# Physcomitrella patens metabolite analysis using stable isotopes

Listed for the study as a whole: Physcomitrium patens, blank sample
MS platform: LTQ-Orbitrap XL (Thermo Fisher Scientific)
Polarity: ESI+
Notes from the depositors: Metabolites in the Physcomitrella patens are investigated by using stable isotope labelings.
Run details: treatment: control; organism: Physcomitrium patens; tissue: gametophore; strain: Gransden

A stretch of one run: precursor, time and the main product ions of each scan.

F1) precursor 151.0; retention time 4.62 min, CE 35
|mz|I(rel)|
|:-:|:-:|
|106.2|2|
|110.1|100|
|111.1|8|
|127.9|6|
|130.4|2|
|139.2|1|

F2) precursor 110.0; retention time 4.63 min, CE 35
|mz|I(rel)|
|:-:|:-:|
|66.1|100|
|69.1|14|
|82.1|40|
|89.7|67|
|98.4|23|
|100.1|1|

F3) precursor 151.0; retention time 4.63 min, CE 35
|mz|I(rel)|
|:-:|:-:|
|109.1|3|
|110.0|2|
|111.2|17|
|112.1|100|
|129.2|1|
|130.0|6|
|132.0|3|
|140.9|2|

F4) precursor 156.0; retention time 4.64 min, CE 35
|mz|I(rel)|
|:-:|:-:|
|110.1|100|
|115.0|1|
|127.9|7|
|135.2|1|

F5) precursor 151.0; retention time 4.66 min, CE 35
|mz|I(rel)|
|:-:|:-:|
|106.0|2|
|108.1|1|
|110.1|100|
|111.1|10|
|128.0|6|
|130.4|3|
|131.2|1|
|139.1|1|

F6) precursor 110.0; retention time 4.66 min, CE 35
|mz|I(rel)|
|:-:|:-:|
|66.1|100|
|69.1|14|
|82.1|41|
|89.6|66|
|98.4|25|

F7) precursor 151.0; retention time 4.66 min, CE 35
|mz|I(rel)|
|:-:|:-:|
|109.1|5|
|110.1|3|
|111.2|18|
|112.1|100|
|129.5|3|
|130.1|4|
|132.2|4|
|135.3|1|
|141.1|3|

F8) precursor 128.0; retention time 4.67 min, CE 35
|mz|I(rel)|
|:-:|:-:|
|84.1|8|
|87.1|1|
|100.1|3|
|107.0|1|
|107.8|1|
|110.0|100|
|128.0|3|

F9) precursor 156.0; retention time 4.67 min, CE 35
|mz|I(rel)|
|:-:|:-:|
|110.1|100|
|112.1|1|
|115.0|1|
|127.9|7|

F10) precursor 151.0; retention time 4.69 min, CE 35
|mz|I(rel)|
|:-:|:-:|
|106.0|3|
|108.0|2|
|110.1|100|
|111.0|10|
|127.9|6|
|130.4|2|

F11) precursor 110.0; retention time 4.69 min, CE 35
|mz|I(rel)|
|:-:|:-:|
|66.1|57|
|69.1|8|
|82.1|24|
|89.6|100|
|98.4|37|

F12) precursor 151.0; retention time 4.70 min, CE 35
|mz|I(rel)|
|:-:|:-:|
|95.2|1|
|109.1|6|
|110.3|3|
|111.2|12|
|112.1|100|
|129.4|2|
|130.1|5|
|132.2|4|
|135.2|3|
|140.8|3|

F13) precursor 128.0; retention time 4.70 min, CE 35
|mz|I(rel)|
|:-:|:-:|
|84.1|9|
|87.0|1|
|100.0|3|
|107.0|3|
|107.7|2|
|110.1|100|
|116.0|1|
|116.6|1|
|127.9|2|

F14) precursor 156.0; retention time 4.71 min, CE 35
|mz|I(rel)|
|:-:|:-:|
|110.1|100|
|112.1|1|
|115.0|1|
|128.0|6|
|135.0|1|

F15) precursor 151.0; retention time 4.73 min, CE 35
|mz|I(rel)|
|:-:|:-:|
|106.1|5|
|108.1|2|
|110.1|100|
|111.1|10|
|128.0|6|
|130.4|1|
|133.1|1|
|139.0|1|

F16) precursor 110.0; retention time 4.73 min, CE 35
|mz|I(rel)|
|:-:|:-:|
|66.1|27|
|69.1|4|
|82.1|11|
|89.6|100|
|98.4|36|

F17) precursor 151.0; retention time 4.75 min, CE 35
|mz|I(rel)|
|:-:|:-:|
|95.2|3|
|109.1|10|
|110.2|2|
|111.2|12|
|112.1|100|
|125.1|2|
|126.1|1|
|129.2|1|
|130.0|6|
|132.2|4|
|135.2|11|
|140.8|2|
|141.6|1|
|143.9|2|

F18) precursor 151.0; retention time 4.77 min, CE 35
|mz|I(rel)|
|:-:|:-:|
|106.0|4|
|108.1|2|
|110.1|100|
|111.1|4|
|128.0|4|
|132.0|1|
|133.1|1|

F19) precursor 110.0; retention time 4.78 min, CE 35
|mz|I(rel)|
|:-:|:-:|
|66.1|7|
|69.1|1|
|82.2|3|
|89.6|100|
|98.4|35|

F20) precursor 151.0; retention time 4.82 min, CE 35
|mz|I(rel)|
|:-:|:-:|
|89.1|2|
|110.1|100|
|127.9|6|
|133.1|3|

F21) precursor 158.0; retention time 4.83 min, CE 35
|mz|I(rel)|
|:-:|:-:|
|107.0|28|
|112.0|2|
|114.0|2|
|117.0|100|
|146.3|1|

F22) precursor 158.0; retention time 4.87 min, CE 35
|mz|I(rel)|
|:-:|:-:|
|107.0|32|
|112.1|2|
|114.0|2|
|117.0|100|
|130.0|1|
|140.1|1|

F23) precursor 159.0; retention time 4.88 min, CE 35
|mz|I(rel)|
|:-:|:-:|
|72.2|1|
|97.0|100|
|101.1|3|
|102.2|1|
|107.1|6|
|108.1|1|
|113.0|2|
|114.3|3|
|115.0|21|
|117.0|13|
|118.1|12|
|129.0|8|
|131.2|1|
|138.3|2|
|141.1|3|

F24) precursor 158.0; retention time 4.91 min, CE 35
|mz|I(rel)|
|:-:|:-:|
|107.1|30|
|114.0|2|
|117.0|100|
|140.1|1|
|149.1|1|

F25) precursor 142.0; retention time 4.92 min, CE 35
|mz|I(rel)|
|:-:|:-:|
|98.0|100|
|114.0|11|

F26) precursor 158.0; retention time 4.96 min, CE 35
|mz|I(rel)|
|:-:|:-:|
|107.1|28|
|114.1|2|
|117.0|100|
|140.1|1|

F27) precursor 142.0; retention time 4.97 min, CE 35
|mz|I(rel)|
|:-:|:-:|
|98.0|100|
|114.0|9|

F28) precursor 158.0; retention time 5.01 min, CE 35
|mz|I(rel)|
|:-:|:-:|
|107.1|30|
|114.1|2|
|117.1|100|

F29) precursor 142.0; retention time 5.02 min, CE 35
|mz|I(rel)|
|:-:|:-:|
|98.0|100|
|114.0|10|

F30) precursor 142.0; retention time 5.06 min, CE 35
|mz|I(rel)|
|:-:|:-:|
|98.1|100|
|114.0|11|

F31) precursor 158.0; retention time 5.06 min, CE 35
|mz|I(rel)|
|:-:|:-:|
|107.1|32|
|114.0|2|
|117.0|100|
|140.1|1|

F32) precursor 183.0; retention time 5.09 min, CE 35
|mz|I(rel)|
|:-:|:-:|
|123.2|1|
|139.1|4|
|142.0|100|
|159.9|2|
|165.1|2|

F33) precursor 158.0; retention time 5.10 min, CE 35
|mz|I(rel)|
|:-:|:-:|
|107.0|29|
|114.1|1|
|117.0|100|
|149.5|1|

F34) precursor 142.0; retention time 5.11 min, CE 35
|mz|I(rel)|
|:-:|:-:|
|98.1|100|
|114.0|9|

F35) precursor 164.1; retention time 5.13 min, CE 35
|mz|I(rel)|
|:-:|:-:|
|102.2|100|
|146.0|1|

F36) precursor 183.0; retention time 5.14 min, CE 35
|mz|I(rel)|
|:-:|:-:|
|139.0|3|
|142.0|100|
|159.9|2|
|165.2|2|

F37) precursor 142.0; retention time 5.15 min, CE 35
|mz|I(rel)|
|:-:|:-:|
|98.0|100|
|114.0|11|

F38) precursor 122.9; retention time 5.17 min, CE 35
|mz|I(rel)|
|:-:|:-:|
|57.2|7|
|73.0|9|
|73.7|10|
|79.1|11|
|81.2|29|
|82.3|24|
|88.2|10|
|94.2|4|
|95.3|21|
|96.1|9|
|98.3|4|
|105.1|24|
|114.1|100|

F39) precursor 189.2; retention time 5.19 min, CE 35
|mz|I(rel)|
|:-:|:-:|
|60.2|17|
|84.2|10|
|130.2|100|

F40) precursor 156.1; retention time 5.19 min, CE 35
|mz|I(rel)|
|:-:|:-:|
|95.2|3|
|110.1|100|

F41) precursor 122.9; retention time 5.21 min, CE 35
|mz|I(rel)|
|:-:|:-:|
|70.3|34|
|79.1|100|
|81.1|15|
|82.0|14|
|95.0|13|
|98.2|27|
|102.6|71|
|114.0|71|

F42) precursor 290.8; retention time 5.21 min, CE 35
|mz|I(rel)|
|:-:|:-:|
|123.1|4|
|206.8|100|

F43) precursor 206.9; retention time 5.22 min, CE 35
|mz|I(rel)|
|:-:|:-:|
|123.1|100|

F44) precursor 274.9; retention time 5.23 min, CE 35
|mz|I(rel)|
|:-:|:-:|
|123.0|35|
|190.9|100|
|206.9|54|

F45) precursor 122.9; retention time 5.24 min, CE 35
|mz|I(rel)|
|:-:|:-:|
|79.0|84|
|81.2|62|
|113.7|100|

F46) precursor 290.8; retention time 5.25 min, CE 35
|mz|I(rel)|
|:-:|:-:|
|123.1|3|
|206.9|100|

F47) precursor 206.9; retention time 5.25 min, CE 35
|mz|I(rel)|
|:-:|:-:|
|123.1|100|

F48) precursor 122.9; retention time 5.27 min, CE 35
|mz|I(rel)|
|:-:|:-:|
|81.3|100|
|95.2|36|
|100.9|12|

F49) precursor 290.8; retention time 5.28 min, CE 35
|mz|I(rel)|
|:-:|:-:|
|123.0|3|
|206.8|100|

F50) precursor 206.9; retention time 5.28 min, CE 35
|mz|I(rel)|
|:-:|:-:|
|123.0|100|

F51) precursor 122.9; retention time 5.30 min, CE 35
|mz|I(rel)|
|:-:|:-:|
|78.5|58|
|81.1|37|
|92.2|100|
|95.3|29|
|101.9|57|

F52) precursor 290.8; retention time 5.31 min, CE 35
|mz|I(rel)|
|:-:|:-:|
|123.0|3|
|206.8|100|

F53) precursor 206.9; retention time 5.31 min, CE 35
|mz|I(rel)|
|:-:|:-:|
|123.0|100|

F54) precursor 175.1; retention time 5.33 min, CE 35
|mz|I(rel)|
|:-:|:-:|
|60.2|48|
|61.2|1|
|70.2|13|
|72.2|2|
|112.2|6|
|114.1|3|
|115.2|2|
|116.2|58|
|117.2|2|
|130.2|36|
|131.2|3|
|133.3|1|
|140.2|2|
|157.1|62|
|158.1|100|
|159.2|8|

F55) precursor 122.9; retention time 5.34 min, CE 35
|mz|I(rel)|
|:-:|:-:|
|81.4|35|
|98.6|18|
|105.2|57|
|114.0|100|

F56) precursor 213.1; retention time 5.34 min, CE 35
|mz|I(rel)|
|:-:|:-:|
|195.1|15|
|196.1|100|

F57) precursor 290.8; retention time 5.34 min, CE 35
|mz|I(rel)|
|:-:|:-:|
|122.9|3|
|206.8|100|

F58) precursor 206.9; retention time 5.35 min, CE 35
|mz|I(rel)|
|:-:|:-:|
|123.0|100|

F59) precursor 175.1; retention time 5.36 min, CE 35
|mz|I(rel)|
|:-:|:-:|
|60.1|52|
|70.2|10|
|72.3|3|
|97.1|1|
|112.2|7|
|113.3|1|
|114.2|5|
|116.2|66|
|117.2|4|
|130.2|36|
|131.2|4|
|140.1|3|
|157.1|64|
|158.1|100|
|159.3|7|

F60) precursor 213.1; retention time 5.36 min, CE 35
|mz|I(rel)|
|:-:|:-:|
|195.3|20|
|196.1|100|

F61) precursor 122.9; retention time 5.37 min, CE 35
|mz|I(rel)|
|:-:|:-:|
|67.3|9|
|69.1|18|
|70.0|17|
|73.3|9|
|81.2|43|
|86.3|14|
|94.3|58|
|95.2|68|
|98.1|12|
|99.7|52|
|105.0|30|
|113.9|100|

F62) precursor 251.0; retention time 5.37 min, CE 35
|mz|I(rel)|
|:-:|:-:|
|95.1|2|
|119.1|21|
|191.0|100|
|209.0|61|
|210.8|2|
|232.9|5|
|234.0|9|

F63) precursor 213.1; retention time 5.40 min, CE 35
|mz|I(rel)|
|:-:|:-:|
|195.1|16|
|196.1|100|

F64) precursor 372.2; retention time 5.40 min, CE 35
|mz|I(rel)|
|:-:|:-:|
|154.2|9|
|175.2|2|
|198.1|100|

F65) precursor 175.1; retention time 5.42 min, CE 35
|mz|I(rel)|
|:-:|:-:|
|60.2|47|
|61.2|1|
|70.2|12|
|72.2|2|
|112.2|9|
|113.0|2|
|114.2|4|
|115.3|4|
|116.2|59|
|117.2|4|
|130.1|38|
|131.2|2|
|133.2|1|
|140.2|2|
|157.2|66|
|158.1|100|
|159.2|7|

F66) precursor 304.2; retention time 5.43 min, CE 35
|mz|I(rel)|
|:-:|:-:|
|185.2|1|
|286.2|100|

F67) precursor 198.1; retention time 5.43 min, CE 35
|mz|I(rel)|
|:-:|:-:|
|60.2|2|
|95.2|7|
|154.2|100|

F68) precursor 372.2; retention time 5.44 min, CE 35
|mz|I(rel)|
|:-:|:-:|
|154.2|9|
|175.2|2|
|198.1|100|
|236.1|12|
|326.1|7|
|354.0|1|
|356.0|3|

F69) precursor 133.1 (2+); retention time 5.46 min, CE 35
|mz|I(rel)|
|:-:|:-:|
|81.1|27|
|99.1|3|
|100.2|5|
|103.2|2|
|110.2|2|
|112.2|6|
|113.1|26|
|118.1|14|
|122.1|37|
|123.2|100|
|124.2|89|
|126.2|4|
|143.0|28|
|144.1|64|
|145.2|2|
|149.1|4|
|221.2|3|
|235.2|25|

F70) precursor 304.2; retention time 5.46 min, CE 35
|mz|I(rel)|
|:-:|:-:|
|185.2|1|
|286.2|100|

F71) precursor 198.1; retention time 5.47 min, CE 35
|mz|I(rel)|
|:-:|:-:|
|60.2|2|
|95.1|5|
|154.2|100|

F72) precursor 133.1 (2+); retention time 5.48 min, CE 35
|mz|I(rel)|
|:-:|:-:|
|81.1|24|
|99.3|3|
|100.2|3|
|111.2|2|
|112.1|7|
|113.1|28|
|118.1|10|
|122.1|38|
|123.1|100|
|124.2|91|
|125.2|2|
|126.1|5|
|143.0|27|
|144.1|65|
|145.3|3|
|149.1|5|
|235.2|33|
|236.2|3|

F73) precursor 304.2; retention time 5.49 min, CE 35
|mz|I(rel)|
|:-:|:-:|
|185.2|1|
|286.2|100|

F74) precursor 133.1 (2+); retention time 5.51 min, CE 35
|mz|I(rel)|
|:-:|:-:|
|81.1|24|
|87.1|2|
|99.0|3|
|100.1|4|
|110.1|3|
|112.3|7|
|113.1|25|
|118.1|15|
|122.2|46|
|123.1|100|
|124.2|89|
|125.4|3|
|126.1|5|
|143.1|31|
|144.1|69|
|145.1|2|
|149.0|4|
|235.2|34|
